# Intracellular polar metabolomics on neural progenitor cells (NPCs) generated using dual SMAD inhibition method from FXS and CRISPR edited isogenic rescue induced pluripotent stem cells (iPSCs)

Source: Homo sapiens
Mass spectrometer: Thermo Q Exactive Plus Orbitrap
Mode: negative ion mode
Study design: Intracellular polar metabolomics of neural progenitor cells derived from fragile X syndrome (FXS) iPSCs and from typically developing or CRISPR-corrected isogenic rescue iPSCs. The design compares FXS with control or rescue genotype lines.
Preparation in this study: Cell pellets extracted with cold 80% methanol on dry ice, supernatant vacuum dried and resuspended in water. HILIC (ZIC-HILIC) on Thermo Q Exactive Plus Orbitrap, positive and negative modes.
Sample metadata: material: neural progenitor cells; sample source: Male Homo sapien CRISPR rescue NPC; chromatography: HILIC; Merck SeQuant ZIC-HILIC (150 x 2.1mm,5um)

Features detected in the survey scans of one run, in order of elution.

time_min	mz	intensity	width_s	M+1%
0.18	131.034	7.7e5	6	-
0.28	172.070	1.2e5	25	-
0.28	115.029	8.8e4	25	-
0.28	149.054	8.5e4	14	-
0.28	141.029	8.5e4	17	-
0.28	220.084	8.2e4	4	-
0.28	215.093	8.2e4	14	-
0.28	219.088	8.0e4	7	-
0.28	122.054	7.8e4	16	-
0.28	160.070	7.5e4	19	-
0.40	131.035	7.6e5	7	-
0.42	92.974	8.2e4	13	-
0.47	142.040	1.5e5	30	-
0.47	119.043	1.1e5	13	-
0.47	117.045	1.0e5	38	-
0.47	123.066	8.7e4	19	-
0.47	144.019	8.6e4	35	-
0.47	217.073	8.6e4	10	-
0.47	219.088	8.0e4	9	-
0.47	190.062	7.8e4	7	-
0.47	187.073	7.8e4	29	-
0.47	121.059	7.6e4	13	-
0.49	76.003	3.9e5	16	-
0.49	100.998	1.6e5	19	-
0.49	104.024	1.4e5	30	-
0.49	115.014	1.4e5	17	-
0.49	79.029	1.4e5	13	-
0.49	84.019	1.3e5	9	-
0.49	106.036	1.2e5	42	-
0.49	123.030	9.8e4	14	-
0.54	122.054	8.2e4	12	-
0.54	99.924	7.5e4	72	-
0.73	137.046	1.3e5	29	-
0.73	115.029	1.0e5	10	-
0.73	217.073	9.5e4	14	-
0.73	163.050	9.0e4	9	-
0.73	218.104	8.6e4	9	-
0.73	215.093	7.7e4	22	-
0.78	149.054	9.7e4	10	-
0.78	197.083	8.7e4	39	-
0.78	121.059	8.4e4	12	-
0.78	174.041	7.6e4	13	-
0.81	123.066	8.7e4	14	-
0.83	121.028	1.7e5	65	-
0.88	136.990	9.0e4	61	-
0.90	76.003	4.2e5	6	-
0.90	115.014	1.1e5	6	-
0.90	73.016	1.1e5	13	-
0.90	79.029	1.1e5	9	-
0.90	95.060	1.1e5	12	-
0.90	84.019	1.0e5	16	-
0.90	141.029	9.3e4	7	-
0.90	106.036	9.1e4	9	-
0.90	155.045	9.0e4	23	-
0.90	189.041	8.7e4	9	-
0.90	158.054	8.3e4	9	-
0.90	154.061	7.9e4	9	-
0.90	215.093	7.7e4	7	-
0.90	180.077	7.5e4	7	-
0.95	157.013	8.6e4	23	-
0.97	137.046	8.7e4	9	-
1.09	131.035	6.5e5	9	-
1.09	152.038	8.2e4	42	-
1.09	116.958	8.1e4	40	-
1.17	217.073	8.6e4	10	-
1.17	187.073	8.3e4	7	-
1.19	172.070	7.8e4	10	-
1.26	100.998	1.6e5	17	-
1.34	133.991	8.3e4	12	-
1.38	157.013	8.5e4	36	-
1.38	79.029	8.4e4	6	-
1.41	115.014	8.5e4	22	-
1.43	94.040	8.2e4	36	-
1.43	84.019	7.9e4	12	-
1.43	94.976	7.6e4	35	-
1.43	146.045	7.5e4	20	-
1.46	201.089	8.8e4	12	-
1.50	134.972	7.7e4	39	-
1.53	187.073	8.4e4	27	-
1.53	218.104	8.4e4	22	-
1.60	107.037	1.4e5	6	-
1.62	131.035	7.2e5	9	-
1.62	100.998	1.2e5	10	-
1.62	73.016	9.0e4	14	-
1.65	104.024	1.2e5	16	-
1.70	148.039	7.7e4	7	-
1.74	131.035	7.6e5	7	-
1.74	795.519	2.0e5	7	-
1.74	96.044	8.2e4	9	-
1.77	771.519	7.2e5	9	46
1.77	745.504	7.1e5	10	50
1.77	799.551	4.6e5	9	56
1.77	797.535	3.4e5	9	41
1.77	743.488	1.4e5	6	-
1.77	769.504	1.2e5	6	-
1.77	337.206	7.5e4	9	-
1.79	838.561	1.9e5	9	-
1.79	814.561	1.7e5	10	-
1.79	489.278	1.4e5	9	30
1.79	321.211	1.1e5	7	-
1.79	857.520	1.1e5	6	-
1.80	421.227	6.0e5	7	20
1.80	433.141	2.1e5	9	23
1.80	463.265	1.1e5	7	53
1.80	307.195	8.0e4	9	-
1.80	666.060	7.9e4	10	50
1.82	110.035	8.6e5	6	-
1.82	108.019	7.6e5	7	-
1.82	883.536	7.0e5	9	51
1.82	173.082	6.7e5	11	-
1.82	149.046	6.5e5	7	-
1.82	788.545	6.3e5	14	35
1.82	146.035	5.8e5	7	-
1.82	116.024	5.0e5	7	-
1.82	96.055	4.9e5	6	-
1.82	326.188	4.9e5	10	11
1.82	108.038	4.5e5	11	-
1.82	861.551	4.5e5	11	43
1.82	158.046	4.4e5	7	-
1.82	760.515	4.2e5	13	53
1.82	76.003	3.8e5	7	-
1.82	119.060	3.7e5	10	-
1.82	758.499	3.5e5	10	44
1.82	162.078	3.5e5	6	-
1.82	120.019	3.5e5	7	-
1.82	94.003	3.4e5	7	-
1.82	89.013	3.2e5	7	-
1.82	812.546	3.2e5	10	43
1.82	188.057	3.1e5	6	-
1.82	164.082	3.1e5	10	-
1.82	191.057	3.0e5	7	-
1.82	810.530	3.0e5	9	48
1.82	174.066	2.8e5	7	-
1.82	196.062	2.8e5	9	-
1.82	142.040	2.7e5	6	-
1.82	211.073	2.7e5	7	-
1.82	204.088	2.5e5	7	-
1.82	784.515	2.3e5	9	-
1.82	188.093	2.2e5	7	-
1.82	169.051	2.2e5	7	-
1.82	201.089	1.9e5	4	-
1.82	158.035	1.8e5	11	-
1.82	229.084	1.6e5	17	-
1.82	95.060	1.6e5	9	-
1.82	172.051	1.6e5	4	-
1.82	149.035	1.5e5	16	-
1.82	115.014	1.5e5	6	-
1.82	97.003	1.5e5	17	-
1.82	172.070	1.5e5	10	-
1.82	137.046	1.4e5	6	-
1.82	197.083	1.3e5	7	-
1.82	136.014	1.3e5	7	-
1.82	108.032	1.3e5	13	-
1.82	353.201	1.3e5	9	21
1.82	180.077	1.2e5	11	-
1.82	79.029	1.2e5	11	-
1.82	212.057	1.2e5	10	-
1.82	106.043	1.2e5	6	-
1.82	178.073	1.1e5	32	-
1.82	93.044	1.1e5	13	-
1.82	860.540	1.1e5	6	-
1.82	135.038	1.1e5	7	-
1.82	291.200	1.0e5	11	-
1.82	227.068	9.2e4	4	-
1.82	392.761	5.6e5	7	55
1.82	279.164	4.6e5	7	15
1.82	309.174	2.3e5	7	16
1.82	379.753	1.2e5	7	51
1.82	327.180	1.1e5	11	22
1.82	367.358	1.1e5	11	35
1.82	405.769	1.0e5	9	50
1.82	333.171	1.0e5	9	-
1.82	409.405	9.6e4	9	30
1.82	564.345	9.4e4	10	40
1.84	748.526	5.0e5	13	37
1.84	312.172	4.7e5	9	10
1.84	764.525	3.6e5	9	44
1.84	107.037	2.8e5	19	-
1.84	230.104	1.8e5	11	-
1.84	833.520	1.8e5	9	57
1.84	596.335	1.8e5	10	34
1.84	378.745	1.4e5	7	-
1.84	365.342	1.3e5	9	28
1.84	354.247	1.1e5	9	-
1.84	368.263	1.1e5	7	-
1.84	160.070	8.1e4	6	-
1.84	698.514	8.0e4	24	-
1.84	313.079	7.8e4	11	-
1.84	311.296	1.9e5	7	16
1.84	298.156	1.9e5	10	-
1.84	309.280	1.9e5	11	27
1.84	239.060	1.6e5	14	-
1.84	580.340	1.5e5	9	42
1.84	277.185	1.3e5	7	16
1.84	697.292	1.3e5	7	37
1.84	370.279	9.1e4	9	29
1.84	404.761	7.7e4	9	56
1.86	429.374	7.1e5	10	30
1.86	714.509	4.5e5	17	40
1.86	766.538	3.0e5	9	-
1.86	740.525	2.6e5	16	56
1.86	305.249	2.4e5	11	21
1.86	722.514	2.4e5	17	-
1.86	859.535	2.3e5	9	-
1.86	277.145	1.9e5	9	-
1.86	307.264	1.7e5	7	24
1.86	750.546	1.7e5	17	45
1.86	223.028	1.7e5	13	-
1.86	342.247	1.2e5	9	-
1.86	313.239	1.2e5	19	-
1.86	328.232	1.1e5	10	-
1.86	325.311	9.8e4	13	-
1.87	536.505	3.8e5	10	41
1.87	388.156	2.6e5	10	38
1.87	303.233	2.0e5	10	30
1.87	279.127	8.1e4	9	-
1.87	510.292	7.5e4	10	-
1.89	297.244	5.1e5	11	-
1.89	279.233	2.8e5	11	21
1.89	269.249	2.4e5	12	-
1.89	725.512	1.0e5	6	-
1.89	688.493	1.2e5	17	-
1.91	447.134	5.4e5	9	21
1.91	248.080	3.6e5	10	19
1.91	699.497	3.4e5	20	-
1.91	509.289	2.5e5	10	-
1.91	269.131	1.8e5	9	18
1.91	249.149	1.7e5	15	-
1.91	336.327	1.4e5	11	35
1.91	723.519	9.8e4	6	-
1.91	724.529	9.3e4	16	-
1.92	253.217	6.7e5	17	16
1.92	269.212	5.6e5	10	15
1.92	672.471	3.2e5	14	-
1.92	312.291	2.0e5	14	-
1.92	239.201	1.7e5	9	-
1.92	252.074	1.2e5	7	-
1.92	698.486	1.1e5	20	-
1.92	229.054	1.0e5	10	-
1.92	298.247	1.0e5	11	-
1.92	295.228	8.8e4	16	30
1.92	669.451	8.1e4	17	-
1.92	237.077	7.8e4	7	-
1.94	241.217	6.3e5	10	17
1.94	844.572	4.5e5	14	46
1.94	299.259	2.7e5	10	25
1.94	646.454	2.0e5	17	-
1.94	816.541	1.6e5	14	-
1.94	225.186	1.6e5	9	-
1.94	291.160	1.1e5	9	-
1.94	872.603	1.1e5	11	-
1.94	842.556	8.1e4	13	-
1.94	756.555	7.9e4	6	-
1.94	643.435	1.2e5	17	49
1.94	445.273	9.9e4	20	27
1.94	239.129	8.4e4	13	-
1.96	131.035	8.6e5	9	-
1.96	213.185	4.5e5	10	-
1.96	790.524	3.7e5	13	41
1.96	716.525	2.1e5	21	49
1.96	294.179	1.3e5	11	-
1.96	804.577	1.1e5	11	-
1.96	106.036	1.0e5	6	-
1.96	195.138	1.0e5	9	-
1.96	91.176	9.7e4	16	-
1.96	117.045	9.4e4	7	-
1.96	72.992	9.3e4	19	-
1.96	671.467	7.1e5	16	-
1.96	689.475	1.8e5	16	45
1.96	233.155	9.7e4	10	-
1.96	419.257	8.0e4	23	-
1.98	673.482	7.1e5	21	40
1.98	645.451	5.0e5	18	-
1.98	271.228	4.6e5	11	16
1.98	766.525	2.7e5	11	-
1.98	197.154	2.4e5	11	-
1.98	697.482	2.1e5	15	-
1.98	244.138	1.8e5	7	-
1.98	744.551	1.8e5	31	-
1.98	385.179	1.7e5	8	29
1.98	121.028	1.6e5	16	-
1.98	221.154	1.5e5	14	-
1.98	764.508	1.5e5	7	-
1.98	355.168	1.5e5	12	-
1.98	78.958	1.3e5	33	-
1.98	758.571	1.3e5	11	-
1.98	806.592	1.2e5	23	-
1.98	255.197	1.2e5	10	-
1.98	241.181	1.1e5	8	-
1.98	870.587	9.6e4	13	-
1.98	726.545	9.3e4	13	-
1.98	223.134	8.9e4	14	-
1.98	263.142	7.9e4	9	-
1.98	126.027	7.7e4	10	-
1.99	269.139	4.6e5	9	-
1.99	265.108	1.7e5	10	-
1.99	619.435	8.2e4	19	35
1.99	283.192	7.8e4	13	-
2.01	700.501	1.9e5	24	-
2.01	700.529	1.3e5	33	-
2.01	183.138	1.1e5	11	-
2.01	752.561	9.3e4	6	-
2.01	130.929	8.2e4	9	-
2.01	154.086	7.8e4	10	-
2.01	243.196	7.6e4	13	-
2.01	137.023	7.6e4	11	-
2.03	211.133	6.1e5	10	-
2.03	185.154	4.1e5	11	-
2.03	795.558	1.3e5	24	-
2.03	207.138	1.2e5	16	-
2.05	522.284	3.7e5	10	29
2.05	528.310	1.3e5	11	-
2.05	362.172	1.2e5	10	22
2.05	285.207	7.5e4	17	-
2.08	253.145	5.1e5	9	23
2.08	763.562	4.6e5	24	-
2.08	209.154	4.2e5	9	-
2.08	616.472	3.6e5	25	41
2.08	524.300	3.3e5	10	29
2.08	502.295	3.0e5	10	29
2.08	76.003	3.0e5	16	-
2.08	94.003	2.4e5	16	-
2.08	530.326	2.1e5	10	-
2.08	501.282	1.7e5	9	-
2.08	98.035	1.5e5	16	-
2.08	115.050	1.5e5	10	-
2.08	151.061	1.5e5	27	-
2.08	506.326	1.4e5	13	27
2.08	140.045	1.4e5	6	-
2.08	104.024	1.3e5	7	-
2.08	149.035	1.3e5	6	-
2.08	188.093	1.3e5	10	-
2.08	134.894	1.2e5	31	-
2.08	177.041	1.1e5	10	-
2.08	185.046	1.1e5	6	-
2.08	92.032	1.1e5	17	-
2.08	236.078	1.1e5	7	-
2.08	93.044	1.1e5	10	-
2.08	201.089	1.1e5	10	-
2.08	94.040	1.1e5	7	-
2.08	182.046	1.0e5	14	-
2.08	209.094	9.8e4	6	-
2.08	95.060	9.7e4	24	-
2.08	73.016	9.6e4	7	-
2.08	180.077	8.8e4	6	-
2.08	417.156	8.6e4	11	27
2.08	218.068	8.5e4	6	-
2.08	215.093	8.2e4	9	-
2.08	125.071	8.0e4	6	-
2.08	188.111	8.0e4	6	-
2.08	96.044	7.8e4	31	-
2.08	329.190	2.5e5	9	-
2.08	599.321	2.1e5	10	28
2.08	597.305	1.6e5	11	26
2.08	504.311	8.7e4	10	-
2.10	464.315	2.7e5	11	-
2.10	169.122	1.2e5	17	-
2.10	476.279	9.5e4	13	-
2.11	500.279	6.4e5	10	-
2.11	462.299	4.9e5	10	24
2.11	480.311	3.6e5	11	29
2.11	262.112	1.4e5	9	12
2.11	642.487	7.7e4	24	-
2.13	365.139	5.3e5	13	24
2.13	436.284	4.3e5	10	23
2.13	158.126	3.7e5	11	-
2.13	165.040	3.0e5	14	-
2.13	849.472	2.6e5	11	45
2.13	764.565	2.1e5	29	30
2.13	121.028	1.8e5	24	-
2.13	149.096	1.3e5	7	-
2.13	166.017	1.2e5	19	-
2.13	199.133	1.1e5	21	-
2.13	809.477	1.1e5	7	-
2.13	937.525	1.0e5	9	-
2.13	255.066	9.4e4	8	-
2.13	765.450	8.1e4	7	-
2.13	273.135	7.6e4	19	-
2.13	582.342	2.7e5	10	28
2.13	584.358	1.0e5	11	31
2.15	155.107	4.6e5	10	-
2.15	805.446	3.2e5	11	41
2.15	761.419	3.1e5	13	-
2.15	893.498	1.9e5	11	49
2.15	213.149	1.1e5	17	-
2.15	109.028	1.0e5	29	-
2.15	721.424	9.2e4	6	-
2.17	177.091	4.3e5	10	-
2.17	452.279	4.3e5	10	24
2.17	717.393	2.8e5	11	42
2.17	677.397	1.6e5	11	36
2.17	435.252	1.6e5	14	-
2.17	99.044	1.5e5	30	-
2.17	119.049	1.1e5	6	-
2.17	113.060	8.6e4	7	-
2.17	105.018	8.5e4	19	-
2.17	223.110	8.5e4	9	-
2.18	450.263	2.1e5	10	23
2.18	409.236	2.1e5	11	19
2.18	633.371	1.2e5	11	31
